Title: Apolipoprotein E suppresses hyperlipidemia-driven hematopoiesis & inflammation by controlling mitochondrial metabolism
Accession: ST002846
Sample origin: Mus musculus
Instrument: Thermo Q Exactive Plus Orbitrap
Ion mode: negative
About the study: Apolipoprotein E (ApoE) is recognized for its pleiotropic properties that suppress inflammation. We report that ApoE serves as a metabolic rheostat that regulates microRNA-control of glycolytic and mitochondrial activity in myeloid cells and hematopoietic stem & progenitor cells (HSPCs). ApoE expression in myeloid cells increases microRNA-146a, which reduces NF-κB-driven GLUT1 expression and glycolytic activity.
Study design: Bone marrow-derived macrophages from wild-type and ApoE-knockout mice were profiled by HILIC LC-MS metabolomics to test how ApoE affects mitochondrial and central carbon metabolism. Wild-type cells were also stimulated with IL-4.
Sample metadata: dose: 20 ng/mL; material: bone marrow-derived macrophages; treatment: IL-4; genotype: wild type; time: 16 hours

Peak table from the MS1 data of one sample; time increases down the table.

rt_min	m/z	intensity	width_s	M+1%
7.71	463.989	1.2e5	19	-
7.71	61.986	1.2e5	25	-
7.71	696.670	1.1e5	17	-
7.71	128.028	1.1e5	29	-
7.71	515.993	1.0e5	38	50
7.71	838.680	9.8e4	32	82
7.71	460.993	9.2e4	32	-
7.71	407.990	8.5e4	19	-
7.71	436.488	8.4e4	29	-
7.71	426.988	8.3e4	19	-
7.71	127.944	7.9e4	38	-
7.71	299.986	7.2e4	32	-
7.71	437.487	6.8e4	27	-
7.71	516.658	6.3e4	29	80
7.71	552.658	6.2e4	20	-
7.71	553.326	6.1e4	17	-
7.71	426.323	5.6e4	36	-
7.71	428.986	5.4e4	17	-
7.71	624.000	5.3e4	14	-
7.71	802.676	5.2e4	12	-
7.71	677.004	5.1e4	29	-
7.71	642.332	5.1e4	19	-
7.74	142.973	1.2e6	46	-
7.74	140.976	1.2e6	14	-
7.74	87.973	1.0e6	48	-
7.74	195.976	8.5e5	48	-
7.74	89.970	7.2e5	48	-
7.74	193.979	6.4e5	46	-
7.74	197.973	4.5e5	45	-
7.74	144.970	3.7e5	50	-
7.74	458.107	2.6e5	9	-
7.74	329.483	2.4e5	46	-
7.74	123.949	2.4e5	48	-
7.74	462.990	2.2e5	34	-
7.74	125.947	2.2e5	46	-
7.74	498.991	1.8e5	36	-
7.74	248.980	1.6e5	32	-
7.74	838.015	1.5e5	34	52
7.74	301.983	1.5e5	39	-
7.74	229.145	1.1e5	30	-
7.74	61.970	1.0e5	29	-
7.74	461.991	9.8e4	31	-
7.74	836.684	9.2e4	36	110
7.74	246.983	9.0e4	34	-
7.74	97.965	8.6e4	17	-
7.74	110.917	8.3e4	31	-
7.74	61.975	7.9e4	19	-
7.74	381.488	7.2e4	22	-
7.74	435.490	6.9e4	29	-
7.74	697.336	6.5e4	38	-
7.74	481.323	6.3e4	17	-
7.74	353.988	6.1e4	38	-
7.74	332.479	5.9e4	41	-
7.74	784.343	5.8e4	27	-
7.74	89.002	5.3e4	20	-
7.74	61.991	5.3e4	19	-
7.74	305.977	5.2e4	32	-
7.74	839.512	5.0e4	25	-
7.77	61.987	1.3e5	29	-
7.77	91.967	1.0e5	48	-
7.77	62.039	1.0e5	12	-
7.77	496.994	8.9e4	39	-
7.77	489.491	8.5e4	31	-
7.77	428.320	6.7e4	41	-
7.77	551.994	6.5e4	31	-
7.77	70.944	5.2e4	27	-
7.77	642.999	5.0e4	10	-
7.80	127.982	1.5e5	19	-
7.80	331.480	1.4e5	39	-
7.80	497.660	1.3e5	45	-
7.80	427.654	8.0e4	25	-
7.80	641.001	6.2e4	32	-
7.80	488.493	5.8e4	34	-
7.80	191.031	5.2e4	14	-
7.82	133.014	4.3e5	20	-
7.82	128.039	3.3e5	37	-
7.82	330.482	2.0e5	45	-
7.82	694.672	1.7e5	24	-
7.82	128.091	1.7e5	14	-
7.82	695.338	1.6e5	38	-
7.82	693.341	1.5e5	10	-
7.82	696.003	1.5e5	38	-
7.82	127.997	1.4e5	33	-
7.82	382.487	1.0e5	29	-
7.82	840.012	8.1e4	15	-
7.82	62.985	7.8e4	27	-
7.82	500.988	7.5e4	38	-
7.82	659.999	7.2e4	15	-
7.82	410.985	6.8e4	17	-
7.82	128.045	6.4e4	19	-
7.82	835.348	6.1e4	10	-
7.82	658.668	5.5e4	29	-
7.82	70.948	5.4e4	24	-
7.82	698.000	5.2e4	15	-
7.85	74.940	1.2e6	24	-
7.85	166.009	9.3e5	24	-
7.85	145.062	7.5e5	29	-
7.85	128.040	4.2e5	35	-
7.85	132.030	2.2e5	20	-
7.85	500.322	1.5e5	19	-
7.85	152.012	1.1e5	22	-
7.85	174.041	1.0e5	29	-
7.85	837.515	8.6e4	5	62
7.85	839.346	7.1e4	27	-
7.85	730.006	6.8e4	19	-
7.85	517.325	6.8e4	25	-
7.85	171.042	6.3e4	15	-
7.85	88.988	6.2e4	15	-
7.85	117.016	5.5e4	14	-
7.88	128.032	3.9e5	25	-
7.88	124.992	2.0e5	8	-
7.88	312.909	1.6e5	18	-
7.88	234.931	1.4e5	15	-
7.88	127.995	1.1e5	12	-
7.88	369.069	1.1e5	7	-
7.88	233.935	6.0e4	19	-
7.88	128.027	5.7e4	24	-
7.88	117.015	5.4e4	15	-
7.91	136.863	1.0e6	47	-
7.91	252.942	5.9e5	17	-
7.91	61.989	3.4e5	7	11
7.91	115.004	2.9e5	39	-
7.91	254.939	2.4e5	13	-
7.91	128.090	1.9e5	27	-
7.91	128.075	1.6e5	24	-
7.91	138.860	1.5e5	42	-
7.91	61.990	1.4e5	5	-
7.91	135.903	1.3e5	5	-
7.91	166.064	1.2e5	42	-
7.91	171.078	1.1e5	20	-
7.91	258.921	1.0e5	10	-
7.91	62.006	9.6e4	15	-
7.91	128.052	9.4e4	28	-
7.91	128.043	9.1e4	17	-
7.91	194.059	6.1e4	19	-
7.94	132.013	1.2e6	10	-
7.94	157.051	9.4e5	32	-
7.94	215.093	4.7e5	7	-
7.94	115.077	4.2e5	7	-
7.94	185.082	3.9e5	13	-
7.94	243.088	3.7e5	17	-
7.94	330.919	3.4e5	15	29
7.94	187.061	3.3e5	10	-
7.94	177.077	3.2e5	17	-
7.94	215.068	2.9e5	8	-
7.94	144.030	2.6e5	32	-
7.94	167.989	2.1e5	10	-
7.94	190.072	2.1e5	7	-
7.94	164.036	1.8e5	10	-
7.94	129.033	1.7e5	39	-
7.94	251.945	1.6e5	17	-
7.94	199.098	1.6e5	15	-
7.94	253.942	1.4e5	13	-
7.94	201.088	1.4e5	7	-
7.94	329.923	1.2e5	17	-
7.94	101.061	1.1e5	5	-
7.94	235.061	1.1e5	25	-
7.94	193.028	1.1e5	17	-
7.94	213.114	9.1e4	28	-
7.96	187.047	1.1e6	7	-
7.96	146.867	1.1e6	8	-
7.96	235.045	1.1e6	7	-
7.96	142.051	1.0e6	53	-
7.96	144.870	1.0e6	10	-
7.96	158.082	1.0e6	35	10
7.96	270.976	8.7e5	7	-
7.96	152.937	8.0e5	15	18
7.96	147.066	8.0e5	13	-
7.96	114.025	7.0e5	8	-
7.96	288.986	6.7e5	8	-
7.96	211.009	6.5e5	7	-
7.96	192.998	6.0e5	7	-
7.96	73.030	5.1e5	77	-
7.96	177.041	4.4e5	17	-
7.96	148.991	4.3e5	7	-
7.96	171.067	4.1e5	42	-
7.96	102.020	4.1e5	43	-
7.96	148.864	3.9e5	10	-
7.96	134.884	3.5e5	8	-
7.96	201.077	3.0e5	25	-
7.96	234.049	3.0e5	7	-
7.96	155.911	3.0e5	12	-
7.96	110.986	2.9e5	22	-
7.96	314.983	2.7e5	8	-
7.96	322.078	2.7e5	8	-
7.96	161.082	2.6e5	8	-
7.96	201.058	2.6e5	7	-
7.96	392.960	2.5e5	7	-
7.96	159.030	2.5e5	8	-
7.96	172.098	2.4e5	42	-
7.96	166.028	2.3e5	8	-
7.96	99.926	2.3e5	12	-
7.96	287.990	2.1e5	8	-
7.96	249.079	2.1e5	7	-
7.96	85.005	2.0e5	40	-
7.96	157.908	1.8e5	10	-
7.96	243.124	1.8e5	20	-
7.96	175.042	1.8e5	7	-
7.96	138.890	1.7e5	22	-
7.96	252.881	1.7e5	7	-
